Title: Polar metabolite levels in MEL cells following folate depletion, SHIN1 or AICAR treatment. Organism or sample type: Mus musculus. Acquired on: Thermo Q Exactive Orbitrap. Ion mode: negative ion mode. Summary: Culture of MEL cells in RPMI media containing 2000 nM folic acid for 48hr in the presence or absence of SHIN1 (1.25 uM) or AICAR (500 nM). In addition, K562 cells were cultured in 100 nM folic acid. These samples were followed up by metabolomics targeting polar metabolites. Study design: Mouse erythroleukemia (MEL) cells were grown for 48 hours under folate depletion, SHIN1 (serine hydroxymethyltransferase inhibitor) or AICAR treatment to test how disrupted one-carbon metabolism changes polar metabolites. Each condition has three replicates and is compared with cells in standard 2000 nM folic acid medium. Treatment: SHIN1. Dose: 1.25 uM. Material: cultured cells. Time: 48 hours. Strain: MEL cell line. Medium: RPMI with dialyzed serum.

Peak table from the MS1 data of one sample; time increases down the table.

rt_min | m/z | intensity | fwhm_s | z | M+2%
10.56 | 278.056 | 3.1e5 | 9 | - | -
10.56 | 245.971 | 1.9e5 | 14 | - | -
10.56 | 409.053 | 1.9e5 | 12 | - | -
10.56 | 350.041 | 1.6e5 | 12 | - | -
10.56 | 188.020 | 1.4e5 | 12 | - | -
10.56 | 325.077 | 1.4e5 | 21 | - | -
10.56 | 182.993 | 1.1e5 | 44 | - | -
10.56 | 306.046 | 8.1e4 | 14 | - | -
10.56 | 167.997 | 6.4e4 | 9 | - | -
10.56 | 309.046 | 6.2e4 | 14 | - | -
10.56 | 232.046 | 5.6e4 | 14 | - | -
10.60 | 377.016 | 9.1e5 | 12 | - | -
10.60 | 133.014 | 7.0e5 | 7 | - | -
10.60 | 395.027 | 6.3e5 | 14 | - | -
10.60 | 369.031 | 3.2e5 | 9 | - | -
10.60 | 376.020 | 2.0e5 | 12 | - | -
10.60 | 304.995 | 1.9e5 | 9 | - | -
10.60 | 249.042 | 1.2e5 | 12 | - | -
10.60 | 385.026 | 1.2e5 | 12 | - | -
10.60 | 184.025 | 1.0e5 | 16 | - | -
10.60 | 140.012 | 9.9e4 | 12 | - | -
10.60 | 201.051 | 9.2e4 | 14 | - | -
10.60 | 294.083 | 8.6e4 | 18 | - | -
10.60 | 387.042 | 8.5e4 | 9 | - | -
10.60 | 407.008 | 7.9e4 | 12 | - | -
10.60 | 137.034 | 7.7e4 | 12 | - | -
10.60 | 94.993 | 7.4e4 | 41 | - | -
10.60 | 402.068 | 7.1e4 | 9 | - | -
10.60 | 265.056 | 7.0e4 | 16 | - | -
10.60 | 144.975 | 6.9e4 | 53 | - | -
10.60 | 307.030 | 6.9e4 | 14 | - | -
10.64 | 320.030 | 7.4e5 | 21 | - | -
10.64 | 365.017 | 4.2e5 | 14 | - | -
10.64 | 358.955 | 2.2e5 | 14 | - | -
10.64 | 242.030 | 1.7e5 | 12 | - | -
10.64 | 350.054 | 1.4e5 | 11 | - | -
10.64 | 335.073 | 9.0e4 | 14 | - | -
10.64 | 296.065 | 8.9e4 | 9 | - | -
10.64 | 312.093 | 7.5e4 | 16 | - | -
10.64 | 219.062 | 7.3e4 | 9 | - | -
10.67 | 116.035 | 1.3e5 | 85 | - | -
10.67 | 186.012 | 1.1e5 | 21 | - | -
10.67 | 208.993 | 1.1e5 | 11 | - | -
10.67 | 130.087 | 9.4e4 | 55 | - | -
10.67 | 393.078 | 8.2e4 | 9 | - | -
10.67 | 228.051 | 7.1e4 | 12 | - | -
10.71 | 105.015 | 7.5e5 | 9 | - | -
10.71 | 259.022 | 7.2e5 | 18 | - | -
10.71 | 384.042 | 6.2e5 | 11 | - | -
10.71 | 141.030 | 2.9e5 | 18 | - | -
10.71 | 371.017 | 2.6e5 | 14 | - | -
10.71 | 105.047 | 2.5e5 | 9 | - | -
10.71 | 105.013 | 2.4e5 | 14 | - | -
10.71 | 96.977 | 2.1e5 | 14 | - | -
10.71 | 406.024 | 2.0e5 | 11 | - | -
10.71 | 236.041 | 1.8e5 | 16 | - | -
10.71 | 279.981 | 1.7e5 | 14 | - | -
10.71 | 105.011 | 1.7e5 | 18 | - | -
10.71 | 422.038 | 1.6e5 | 18 | - | -
10.71 | 228.012 | 1.4e5 | 14 | - | -
10.71 | 127.001 | 1.4e5 | 23 | - | -
10.71 | 327.027 | 1.2e5 | 14 | - | -
10.71 | 113.007 | 1.1e5 | 9 | - | -
10.71 | 478.065 | 1.1e5 | 11 | - | -
10.71 | 154.014 | 7.5e4 | 35 | - | -
10.75 | 105.022 | 7.5e5 | 18 | - | -
10.75 | 391.031 | 6.9e5 | 14 | - | -
10.75 | 134.046 | 6.1e5 | 11 | - | -
10.75 | 280.977 | 5.6e5 | 21 | - | -
10.75 | 474.948 | 4.9e5 | 11 | - | -
10.75 | 292.067 | 4.5e5 | 16 | - | -
10.75 | 76.970 | 4.3e5 | 366 | - | -
10.75 | 105.024 | 4.0e5 | 18 | - | -
10.75 | 556.973 | 3.3e5 | 11 | - | -
10.75 | 104.990 | 2.8e5 | 11 | - | -
10.75 | 437.034 | 1.9e5 | 14 | - | -
10.75 | 131.015 | 1.9e5 | 18 | - | -
10.75 | 496.956 | 1.4e5 | 11 | - | -
10.75 | 105.026 | 1.4e5 | 16 | - | -
10.75 | 519.055 | 1.3e5 | 8 | - | -
10.75 | 221.060 | 1.3e5 | 16 | - | -
10.75 | 511.070 | 9.8e4 | 7 | - | -
10.75 | 91.022 | 9.3e4 | 55 | - | -
10.75 | 392.972 | 8.7e4 | 16 | - | -
10.79 | 105.023 | 8.9e5 | 21 | - | -
10.79 | 291.016 | 8.1e5 | 18 | 1 | -
10.79 | 78.959 | 5.6e5 | 16 | - | -
10.79 | 219.031 | 5.5e5 | 16 | - | -
10.79 | 247.026 | 5.3e5 | 14 | - | -
10.79 | 296.962 | 2.7e5 | 14 | - | -
10.79 | 275.021 | 2.4e5 | 9 | - | -
10.79 | 274.980 | 2.4e5 | 14 | - | -
10.79 | 378.961 | 1.8e5 | 11 | - | -
10.79 | 360.944 | 1.7e5 | 11 | - | -
10.79 | 352.981 | 1.7e5 | 11 | - | -
10.79 | 90.752 | 1.5e5 | 16 | - | -
10.79 | 474.975 | 1.5e5 | 9 | - | -
10.79 | 246.030 | 1.4e5 | 11 | - | -
10.79 | 522.054 | 1.3e5 | 14 | - | -
10.79 | 198.973 | 1.2e5 | 14 | - | -
